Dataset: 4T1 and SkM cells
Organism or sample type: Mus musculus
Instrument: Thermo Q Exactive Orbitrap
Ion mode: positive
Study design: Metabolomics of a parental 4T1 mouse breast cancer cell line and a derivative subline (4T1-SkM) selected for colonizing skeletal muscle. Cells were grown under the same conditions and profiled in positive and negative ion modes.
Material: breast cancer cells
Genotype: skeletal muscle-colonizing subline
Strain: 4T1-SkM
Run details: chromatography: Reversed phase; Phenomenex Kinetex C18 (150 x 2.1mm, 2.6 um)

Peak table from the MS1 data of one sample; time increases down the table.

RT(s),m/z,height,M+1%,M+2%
45,214.942,7.7e4,-,-
45,237.913,7.5e4,-,-
45,175.913,7.4e4,-,-
45,104.071,7.0e4,-,-
45,158.981,6.7e4,-,-
45,190.848,6.2e4,-,-
45,232.129,6.2e4,-,-
45,254.845,6.0e4,-,-
45,298.951,6.0e4,-,-
45,116.011,5.8e4,-,-
45,216.939,5.5e4,-,-
45,270.817,5.5e4,-,-
45,314.848,5.4e4,-,-
45,250.803,5.2e4,-,-
45,274.900,4.8e4,-,-
45,115.957,4.7e4,-,-
45,256.890,4.5e4,-,-
45,222.929,4.5e4,-,-
45,119.082,4.2e4,-,-
45,204.918,4.2e4,-,-
45,320.933,4.0e4,-,-
45,231.903,3.7e4,-,-
45,248.806,3.6e4,-,-
45,212.900,3.5e4,-,-
45,195.099,3.4e4,-,-
45,210.856,3.4e4,-,-
45,151.937,3.2e4,-,-
45,258.933,3.1e4,-,-
45,252.944,3.0e4,-,-
45,103.087,3.0e4,-,-
45,274.830,3.0e4,-,-
45,89.071,2.8e4,-,-
45,189.888,2.8e4,-,-
45,208.817,2.5e4,-,-
45,193.924,2.3e4,-,-
45,332.933,2.2e4,-,-
45,289.833,2.2e4,-,-
45,135.117,1.8e4,-,-
45,223.963,1.3e5,-,-
45,110.522,9.8e4,-,-
